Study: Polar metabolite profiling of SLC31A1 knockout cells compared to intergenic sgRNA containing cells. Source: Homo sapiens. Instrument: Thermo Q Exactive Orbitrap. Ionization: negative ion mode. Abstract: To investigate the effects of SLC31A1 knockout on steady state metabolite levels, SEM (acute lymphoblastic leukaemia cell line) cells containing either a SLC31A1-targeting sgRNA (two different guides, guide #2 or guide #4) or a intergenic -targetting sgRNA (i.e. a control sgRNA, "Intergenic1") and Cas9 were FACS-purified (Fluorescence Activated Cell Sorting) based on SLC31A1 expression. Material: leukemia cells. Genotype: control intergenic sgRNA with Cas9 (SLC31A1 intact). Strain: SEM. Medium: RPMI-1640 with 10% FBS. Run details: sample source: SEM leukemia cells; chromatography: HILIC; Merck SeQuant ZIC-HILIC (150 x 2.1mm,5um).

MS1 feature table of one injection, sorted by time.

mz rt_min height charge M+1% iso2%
334.076 9.01 1.4e6 - - -
272.089 9.01 1.3e6 - - -
99.009 9.01 1.0e6 - - -
257.981 9.01 6.9e5 - - -
92.047 9.01 6.8e5 - - -
220.083 9.01 6.0e5 - - -
84.770 9.01 6.0e5 - - -
325.023 9.01 5.9e5 - - -
421.011 9.01 4.7e5 - - -
396.971 9.01 4.6e5 - - -
169.008 9.01 4.3e5 - - -
135.056 9.01 2.6e5 - - -
125.900 9.01 1.8e5 - - -
88.040 9.02 1.4e6 - - -
71.014 9.02 7.6e5 - - -
369.045 9.02 4.2e5 - - -
308.981 9.02 3.5e5 - - -
519.103 9.02 3.3e5 - - -
703.103 9.02 3.1e5 - - -
171.139 9.02 2.9e5 - - -
73.029 9.02 2.0e5 - - -
201.982 9.02 1.9e5 - - -
353.070 9.04 2.2e6 1 11 -
439.090 9.04 6.1e5 - - -
333.068 9.04 4.7e5 - - -
72.993 9.04 4.0e5 - - -
151.040 9.04 2.6e5 - - -
168.012 9.06 5.9e5 - - -
366.073 9.06 5.0e5 - - -
191.037 9.06 4.9e5 - - -
206.997 9.06 2.7e5 - - -
119.035 9.06 2.2e5 - - -
367.069 9.08 1.9e6 1 17 -
139.985 9.08 5.3e5 - - -
293.068 9.08 3.9e5 - - -
165.066 9.08 3.4e5 - - -
396.024 9.08 3.3e5 - - -
245.078 9.08 3.2e5 - - -
344.036 9.08 2.4e5 - - -
249.025 9.10 6.6e5 - - -
165.101 9.10 3.8e5 - - -
260.041 9.10 2.4e5 - - -
106.023 9.10 1.9e5 - - -
377.053 9.10 1.8e5 - - -
85.029 9.12 1.1e6 - - -
87.009 9.12 7.7e5 - - -
296.041 9.12 3.8e5 - - -
193.008 9.12 2.5e5 - - -
104.007 9.12 2.0e5 - - -
269.014 9.14 6.7e5 - - -
421.062 9.14 6.1e5 - - -
192.051 9.14 5.2e5 - - -
197.977 9.14 4.5e5 - - -
171.041 9.14 3.8e5 - - -
334.059 9.14 3.8e5 - - -
237.004 9.14 3.7e5 - - -
216.051 9.14 1.9e5 - - -
221.030 9.16 1.3e6 1 13 -
395.064 9.16 5.6e5 - - -
267.072 9.16 3.8e5 - - -
394.069 9.16 2.4e5 - - -
242.031 9.16 2.2e5 - - -
427.090 9.16 2.0e5 - - -
163.061 9.16 1.8e5 - - -
248.077 9.16 1.7e5 - - -
250.057 9.18 2.4e5 - - -
224.056 9.18 2.4e5 - - -
337.095 9.18 2.4e5 - - -
278.056 9.20 1.6e6 1 15 -
166.054 9.20 6.3e5 - - -
249.042 9.20 5.5e5 - - -
346.056 9.20 4.5e5 - - -
168.043 9.20 4.2e5 - - -
351.073 9.20 4.1e5 - - -
135.037 9.20 2.5e5 - - -
187.025 9.22 1.4e6 - - -
127.040 9.22 3.8e5 - - -
251.077 9.22 2.4e5 - - -
299.880 9.22 1.8e5 - - -
153.990 9.22 1.8e5 - - -
71.014 9.24 7.1e5 - - -
389.053 9.24 3.6e5 - - -
293.069 9.24 3.0e5 - - -
263.058 9.24 1.9e5 - - -
115.004 9.25 2.2e6 - - -
291.036 9.25 1.7e6 1 17 -
449.074 9.25 5.6e5 - - -
339.036 9.25 2.5e5 - - -
324.094 9.25 2.0e5 - - -
426.955 9.25 1.9e5 - - -
341.018 9.25 1.9e5 - - -
259.046 9.27 1.2e6 1 12 -
173.046 9.27 7.8e5 - - -
464.073 9.27 2.5e5 - - -
239.004 9.27 2.2e5 - - -
438.107 9.27 2.0e5 - - -
451.090 9.27 1.9e5 - - -
160.062 9.27 1.8e5 - - -
264.072 9.29 2.4e6 1 10 -
118.051 9.29 1.6e6 - - -
366.970 9.29 4.9e5 - - -
143.035 9.29 4.6e5 - - -
383.083 9.29 2.8e5 - - -
493.100 9.29 2.4e5 - - -
197.999 9.29 2.0e5 - - -
662.104 9.31 1.4e6 1 27 -
540.053 9.31 8.2e5 - - -
165.019 9.31 6.2e5 - - -
295.056 9.31 5.5e5 - - -
135.056 9.31 1.9e5 - - -
435.099 9.31 1.9e5 - - -
186.041 9.31 1.7e5 - - -
127.051 9.33 1.3e6 - - -
466.088 9.33 9.1e5 - - -
363.093 9.33 6.0e5 - - -
391.080 9.33 5.2e5 - - -
421.079 9.33 5.0e5 - - -
236.020 9.33 4.0e5 - - -
175.025 9.33 3.9e5 - - -
384.057 9.33 2.3e5 - - -
361.069 9.33 2.1e5 - - -
354.104 9.33 2.0e5 - - -
587.111 9.33 2.0e5 - - -
164.989 9.33 1.6e5 - - -
437.074 9.35 1.9e6 1 19 -
171.030 9.35 1.5e6 - - -
375.057 9.35 9.3e5 1 22 -
303.036 9.35 8.4e5 - - -
300.073 9.35 7.2e5 - - -
218.067 9.35 5.8e5 - - -
397.025 9.35 5.3e5 - - -
391.069 9.35 5.1e5 - - -
283.067 9.35 5.0e5 - - -
325.058 9.35 5.0e5 - - -
523.111 9.35 4.2e5 - - -
111.020 9.35 3.4e5 - - -
361.058 9.35 3.2e5 - - -
435.059 9.35 3.1e5 - - -
595.096 9.35 3.0e5 - - -
319.031 9.35 2.9e5 - - -
130.999 9.35 2.6e5 - - -
252.015 9.35 2.3e5 - - -
375.074 9.35 2.2e5 - - -
247.093 9.35 1.9e5 - - -
224.020 9.35 1.8e5 - - -
346.992 9.35 1.7e5 - - -
125.036 9.35 1.7e5 - - -
419.064 9.37 2.4e6 1 22 -
458.040 9.37 9.4e5 1 26 -
465.069 9.37 8.1e5 1 23 -
436.078 9.37 5.4e5 - - -
342.063 9.37 2.9e5 - - -
121.041 9.37 2.8e5 - - -
364.043 9.37 2.7e5 - - -
323.042 9.37 2.2e5 - - -
208.025 9.37 1.9e5 - - -
433.099 9.37 1.9e5 - - -
390.073 9.37 1.8e5 - - -
549.089 9.37 1.8e5 - - -
76.970 9.39 1.4e6 - - -
141.019 9.39 9.1e5 - - -
157.014 9.39 8.6e5 - - -
309.082 9.39 8.2e5 1 17 -
418.068 9.39 6.9e5 - - -
100.040 9.39 5.2e5 - - -
172.958 9.39 4.3e5 - - -
456.087 9.39 4.2e5 - - -
475.002 9.39 3.1e5 - - -
237.124 9.39 3.0e5 - - -
125.007 9.39 2.3e5 - - -
111.045 9.39 2.1e5 - - -
123.056 9.39 2.0e5 - - -
129.039 9.39 1.7e5 - - -
95.980 9.41 8.8e5 - - -
96.977 9.41 6.2e5 - - -
113.036 9.41 5.7e5 - - -
379.069 9.41 5.5e5 - - -
123.009 9.41 5.1e5 - - -
135.026 9.41 3.3e5 - - -
433.062 9.41 2.1e5 - - -
301.020 9.41 2.1e5 - - -
200.028 9.41 2.1e5 - - -
223.025 9.41 1.9e5 - - -
509.095 9.41 1.8e5 - - -
409.080 9.43 4.9e5 - - -
271.004 9.43 4.1e5 - - -
122.025 9.43 2.9e5 - - -
154.947 9.43 2.6e5 - - -
178.036 9.43 2.2e5 - - -
408.083 9.43 2.0e5 - - -
203.020 9.45 2.2e6 1 9 -
277.037 9.45 1.2e6 - - -
334.047 9.45 6.6e5 - - -
308.052 9.45 5.2e5 - - -
363.038 9.45 4.2e5 - - -
407.064 9.45 3.1e5 - - -
495.080 9.45 2.3e5 - - -
170.046 9.45 1.7e5 - - -
197.977 9.47 4.7e5 - - -
166.051 9.47 4.3e5 - - -
377.053 9.47 2.4e5 - - -
194.046 9.47 1.9e5 - - -
238.036 9.47 1.8e5 - - -
266.088 9.48 7.1e5 - - -
497.095 9.48 4.4e5 - - -
186.004 9.48 3.7e5 - - -
225.040 9.48 2.0e5 - - -
154.003 9.48 1.6e5 - - -
279.072 9.50 2.0e5 - - -
355.031 9.50 1.7e5 - - -
152.035 9.52 1.3e6 - - -
133.014 9.52 1.3e6 - - -
182.046 9.52 6.4e5 - - -
318.083 9.52 3.2e5 - - -
136.040 9.52 2.8e5 - - -
320.071 9.52 2.0e5 - - -
188.056 9.54 2.1e6 1 9 -
261.073 9.54 1.7e6 1 11 -
205.035 9.54 1.0e6 - - -
139.004 9.54 5.1e5 - - -
139.040 9.54 4.0e5 - - -
188.028 9.54 3.2e5 - - -
354.047 9.54 2.4e5 - - -
285.062 9.54 1.9e5 - - -
427.036 9.54 1.9e5 - - -
97.029 9.54 1.6e5 - - -
306.052 9.56 1.5e6 - - -
161.046 9.56 1.2e6 - - -
295.048 9.56 3.3e5 - - -
135.071 9.56 2.7e5 - - -
209.009 9.56 2.3e5 - - -
263.088 9.56 1.8e5 - - -
153.990 9.58 2.0e5 - - -
153.992 9.58 1.8e5 - - -
71.014 9.60 5.6e5 - - -
387.057 9.60 4.5e5 - - -
235.037 9.60 3.0e5 - - -
288.917 9.60 2.6e5 - - -
244.046 9.62 2.3e6 1 10 -
180.030 9.62 3.5e5 - - -
372.074 9.64 3.9e5 - - -
231.062 9.64 3.2e5 - - -
420.096 9.64 2.5e5 - - -
342.064 9.66 3.9e5 - - -
327.036 9.66 3.4e5 - - -
249.050 9.66 1.9e5 - - -
242.031 9.66 1.7e5 - - -
291.036 9.68 1.2e6 1 14 -
137.024 9.68 4.4e5 - - -
348.057 9.68 3.7e5 - - -
132.030 9.68 2.7e5 - - -
458.902 9.70 1.0e6 1 22 56
153.019 9.70 9.3e5 - - -
299.041 9.70 8.3e5 - - -
211.025 9.70 7.8e5 - - -
111.009 9.70 6.4e5 - - -
393.104 9.70 5.1e5 - - -
356.062 9.70 4.8e5 - - -
190.072 9.70 3.1e5 - - -
210.041 9.70 3.1e5 - - -
224.020 9.70 2.8e5 - - -
364.088 9.70 2.8e5 - - -
154.051 9.70 2.2e5 - - -
465.088 9.70 2.1e5 - - -
563.986 9.70 1.9e5 - - -
273.061 9.72 9.1e5 - - -
288.084 9.72 7.5e5 - - -
269.030 9.72 3.9e5 - - -
243.014 9.72 2.4e5 - - -
178.015 9.72 2.3e5 - - -
216.099 9.72 2.0e5 - - -
169.051 9.72 1.7e5 - - -
317.052 9.73 1.2e6 1 14 -
291.072 9.73 5.3e5 - - -
448.078 9.73 5.1e5 - - -
241.035 9.73 3.8e5 - - -
321.063 9.73 3.8e5 - - -
80.965 9.73 3.8e5 - - -
419.083 9.73 3.3e5 - - -
167.035 9.73 2.8e5 - - -
197.913 9.73 2.8e5 - - -
325.020 9.73 2.6e5 - - -
343.067 9.73 2.4e5 - - -
344.063 9.73 2.3e5 - - -
124.004 9.73 1.9e5 - - -
74.025 9.75 2.3e6 - - -
351.093 9.75 2.1e6 1 13 -
389.073 9.75 3.3e5 - - -
254.067 9.75 3.2e5 - - -
348.075 9.75 3.2e5 - - -
341.052 9.75 2.9e5 - - -
320.071 9.75 2.6e5 - - -
479.085 9.75 2.5e5 - - -
379.108 9.75 2.2e5 - - -
373.078 9.75 2.2e5 - - -
197.999 9.75 1.9e5 - - -
386.073 9.75 1.9e5 - - -
420.115 9.75 1.7e5 - - -
362.073 9.75 1.7e5 - - -
449.074 9.77 1.6e6 1 16 -
326.052 9.77 1.5e6 1 19 -
271.046 9.77 8.3e5 - - -
240.051 9.77 6.4e5 - - -
373.042 9.77 3.6e5 - - -
288.072 9.77 3.3e5 - - -
108.042 9.77 3.2e5 - - -
444.078 9.77 2.4e5 - - -
330.083 9.77 2.0e5 - - -
296.099 9.77 2.0e5 - - -
154.003 9.77 1.8e5 - - -
296.041 9.77 1.6e5 - - -
214.049 9.79 2.3e6 - - -
321.047 9.79 9.4e5 - - -
384.057 9.79 7.8e5 - - -
249.061 9.79 5.7e5 - - -
146.039 9.79 3.5e5 - - -
371.062 9.79 2.7e5 - - -
421.099 9.79 2.5e5 - - -
151.004 9.79 2.4e5 - - -
196.062 9.79 2.1e5 - - -
431.083 9.79 1.7e5 - - -
364.059 9.79 1.7e5 - - -
304.068 9.81 2.3e6 1 15 -
381.104 9.81 1.3e6 - - -
173.009 9.81 1.2e6 - - -
175.025 9.81 8.2e5 - - -
309.046 9.81 8.2e5 - - -
365.073 9.81 6.0e5 - - -
391.088 9.81 5.9e5 - - -
361.078 9.81 5.7e5 - - -
367.088 9.81 5.7e5 - - -
497.095 9.81 5.1e5 - - -
405.068 9.81 4.2e5 - - -
339.058 9.81 4.0e5 - - -
347.044 9.81 3.7e5 - - -
282.062 9.81 3.2e5 - - -
381.068 9.81 3.1e5 - - -
358.078 9.81 2.9e5 - - -
168.043 9.81 2.8e5 - - -
408.115 9.81 2.6e5 - - -
436.110 9.81 2.2e5 - - -
212.056 9.81 1.9e5 - - -
388.089 9.81 1.8e5 - - -
315.081 9.83 8.6e5 - - -
337.078 9.83 6.7e5 - - -
314.052 9.83 6.3e5 - - -
227.020 9.83 5.9e5 - - -
236.077 9.83 4.9e5 - - -
351.057 9.83 4.7e5 - - -
234.026 9.83 4.0e5 - - -
378.104 9.83 3.2e5 - - -
283.046 9.83 3.1e5 - - -
284.041 9.83 2.7e5 - - -
154.027 9.83 2.6e5 - - -
276.053 9.83 2.1e5 - - -
449.093 9.83 2.1e5 - - -
405.084 9.83 2.0e5 - - -
176.056 9.83 1.7e5 - - -
244.059 9.85 2.0e6 - - -
102.056 9.85 1.8e6 - - -
152.060 9.85 1.8e6 - - -
78.959 9.85 6.9e5 - - -
329.112 9.85 6.6e5 - - -
219.015 9.85 5.2e5 - - -
122.985 9.85 4.5e5 - - -
216.051 9.85 4.1e5 - - -
286.057 9.85 3.8e5 - - -
337.041 9.85 3.4e5 - - -
435.078 9.85 3.1e5 - - -
401.073 9.85 3.1e5 - - -
270.062 9.85 3.1e5 - - -
377.053 9.85 2.6e5 - - -
437.093 9.85 2.6e5 - - -
659.233 9.85 2.6e5 - - -
258.062 9.85 2.4e5 - - -
376.089 9.85 2.3e5 - - -
235.010 9.85 2.0e5 - - -
295.056 9.85 1.9e5 - - -
278.088 9.85 1.9e5 - - -
222.062 9.85 1.9e5 - - -
336.074 9.85 1.9e5 - - -
461.093 9.85 1.9e5 - - -
255.051 9.85 1.8e5 - - -
312.073 9.85 1.6e5 - - -
347.062 9.87 2.1e6 1 13 -
130.051 9.87 1.2e6 - - -
162.041 9.87 7.2e5 - - -
278.069 9.87 6.3e5 1 29 -
267.014 9.87 5.7e5 1 25 -
298.057 9.87 3.5e5 - - -
134.049 9.87 3.3e5 - - -
417.067 9.87 2.8e5 - - -
202.012 9.87 2.8e5 - - -
147.043 9.87 2.7e5 - - -
158.046 9.87 2.7e5 - - -
333.083 9.87 2.1e5 - - -
208.046 9.87 1.8e5 - - -
285.062 9.87 1.8e5 - - -
294.083 9.87 1.7e5 - - -
192.051 9.89 1.1e6 - - -
